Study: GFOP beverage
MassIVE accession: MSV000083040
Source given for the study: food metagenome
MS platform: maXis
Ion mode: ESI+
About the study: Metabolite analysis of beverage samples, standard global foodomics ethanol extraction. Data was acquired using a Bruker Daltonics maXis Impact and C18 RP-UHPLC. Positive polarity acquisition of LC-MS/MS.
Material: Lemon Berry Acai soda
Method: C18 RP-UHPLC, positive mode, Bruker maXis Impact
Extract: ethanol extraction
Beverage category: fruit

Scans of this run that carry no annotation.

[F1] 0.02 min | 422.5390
[130.9997, 100]
[149.0138, 51]
[327.5011, 25]

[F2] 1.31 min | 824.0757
[203.0517, 100]
[204.0551, 18]
[365.1049, 5]
[622.0334, 6]
[644.0099, 67]
[645.0110, 11]

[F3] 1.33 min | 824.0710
[203.0514, 100]
[622.0405, 6]
[644.0092, 44]
[645.0120, 10]

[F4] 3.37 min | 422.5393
[131.0006, 100]
[149.0113, 58]
[167.0262, 53]
[393.9671, 21]

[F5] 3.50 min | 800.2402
[85.0289, 10]
[127.0382, 12]
[145.0486, 28]
[163.0595, 22]
[164.0622, 4]
[303.0499, 100]
[304.0541, 17]
[325.1129, 9]

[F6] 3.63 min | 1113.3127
[145.0472, 13]
[163.0590, 14]
[303.0496, 100]
[304.0509, 12]
[325.1111, 13]

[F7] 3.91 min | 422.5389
[112.9926, 32]
[131.0015, 100]
[149.0108, 90]
[167.0220, 36]
[413.9742, 25]

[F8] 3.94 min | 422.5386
[131.0006, 100]
[149.0115, 88]
[167.0207, 19]
[298.4851, 16]
[308.4926, 17]
[317.4966, 19]
[327.4954, 20]
[328.4976, 19]

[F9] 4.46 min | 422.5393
[98.9746, 26]
[116.9868, 19]
[131.0010, 100]
[149.0112, 95]
[167.0208, 45]

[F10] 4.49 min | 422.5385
[131.0014, 47]
[149.0117, 100]
[167.0211, 51]
[353.9529, 22]

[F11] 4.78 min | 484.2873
[85.0294, 33]
[97.0282, 7]
[127.0385, 46]
[145.0488, 100]
[163.0594, 21]
[255.2102, 16]
[273.2224, 37]
[274.2260, 14]
[283.2044, 7]
[301.2169, 18]
[302.2175, 7]
[319.2270, 91]
[320.2304, 33]
[337.2375, 6]

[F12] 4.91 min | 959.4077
[798.3727, 3]
[959.4083, 100]

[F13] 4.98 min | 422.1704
[131.0024, 94]
[149.0138, 100]
[158.9973, 24]
[167.0211, 53]
[194.9948, 24]
[200.0413, 21]
[333.0486, 20]
[347.1410, 21]
[350.1498, 21]
[381.0716, 22]
[413.9706, 27]

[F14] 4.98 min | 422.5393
[131.0002, 85]
[149.0112, 100]
[167.0219, 29]
[182.0354, 23]
[237.0299, 25]
[315.0376, 28]
[333.0504, 37]

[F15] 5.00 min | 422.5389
[112.9894, 20]
[131.0028, 65]
[149.0110, 100]
[167.0244, 21]
[287.9514, 19]
[393.9661, 17]

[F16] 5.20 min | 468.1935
[121.1000, 9]
[133.1018, 9]
[147.1165, 9]
[219.0160, 15]
[243.0163, 8]
[255.2127, 8]
[261.0287, 12]
[272.0663, 7]
[279.0394, 26]
[303.0399, 9]
[422.1698, 100]
[422.6711, 41]
[423.1735, 20]
[431.1755, 8]

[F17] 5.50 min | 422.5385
[131.0002, 100]
[149.0113, 82]
[167.0220, 34]
[393.9705, 20]
[415.9713, 21]

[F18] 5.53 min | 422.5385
[82.9796, 21]
[131.0015, 51]
[149.0119, 100]
[167.0191, 39]

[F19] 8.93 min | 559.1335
[225.0602, 8]
[299.0641, 6]
[301.0572, 5]
[356.0720, 5]
[357.0732, 11]
[559.1297, 100]

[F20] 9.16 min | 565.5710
[203.0538, 6]
[281.2955, 13]
[282.2797, 100]
[283.2805, 14]
[299.3037, 11]
[300.3040, 9]
[309.3223, 12]
[310.3098, 83]
[311.3128, 20]
[327.3337, 15]
[565.5651, 8]

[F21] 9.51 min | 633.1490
[223.0665, 9]
[224.0633, 7]
[225.0579, 9]
[227.0440, 5]
[285.0065, 6]
[287.0077, 7]
[299.0660, 7]
[300.0636, 8]
[301.0577, 10]
[355.0677, 10]
[356.0705, 6]
[357.0692, 21]
[358.0691, 5]
[633.1495, 100]

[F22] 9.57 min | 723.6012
[723.4749, 1]
[723.6008, 100]

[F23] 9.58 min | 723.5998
[723.6010, 100]

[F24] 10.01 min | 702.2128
[223.0628, 67]
[224.0633, 16]
[225.0469, 17]
[281.0498, 15]
[285.0082, 33]
[299.0613, 58]
[300.0652, 14]
[355.0701, 100]
[356.0723, 39]
[357.0674, 23]
[359.0295, 48]
[360.0317, 13]
[365.1013, 16]
[371.0983, 25]

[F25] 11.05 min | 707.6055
[705.4298, 1]
[705.5883, 1]
[707.6069, 100]

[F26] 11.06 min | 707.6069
[705.4988, 1]
[705.5901, 4]
[707.6063, 100]

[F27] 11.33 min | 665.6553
[100.1122, 19]
[117.1400, 10]
[311.2965, 21]
[364.3559, 21]
[366.3735, 18]
[381.3842, 90]
[382.3874, 27]
[383.3989, 100]
[384.4057, 24]
[495.2661, 7]
[647.6477, 65]
[648.6473, 44]
[649.6410, 8]
[665.6508, 6]

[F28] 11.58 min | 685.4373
[123.0449, 3]
[685.4380, 100]

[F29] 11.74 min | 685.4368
[685.4356, 100]

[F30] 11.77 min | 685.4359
[685.4359, 100]

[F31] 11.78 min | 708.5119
[439.2032, 11]
[495.2654, 59]
[496.2710, 25]
[497.2721, 5]
[551.3279, 100]
[552.3345, 31]
[553.3330, 6]
[607.3911, 83]
[608.3945, 36]
[609.3981, 5]
[663.4538, 74]
[664.4567, 40]
[665.4554, 6]
[687.4617, 7]

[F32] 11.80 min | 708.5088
[439.2047, 10]
[440.2052, 6]
[495.2649, 77]
[496.2699, 25]
[551.3300, 91]
[552.3342, 36]
[553.3480, 5]
[607.3910, 100]
[608.3973, 39]
[609.3969, 8]
[663.4529, 83]
[664.4474, 30]
[666.4632, 5]
[687.4566, 5]

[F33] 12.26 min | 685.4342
[683.4499, 2]
[685.4361, 100]

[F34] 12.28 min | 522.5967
[270.3157, 5]
[298.3499, 7]
[522.5989, 100]

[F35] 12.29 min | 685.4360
[683.4521, 2]
[685.4365, 100]

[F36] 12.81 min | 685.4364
[685.4359, 100]

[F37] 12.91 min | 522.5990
[381.3429, 5]
[522.5995, 100]

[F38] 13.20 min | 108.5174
[57.9371, 100]
[88.0064, 45]
[97.0115, 37]
[101.9493, 64]
[106.0164, 40]
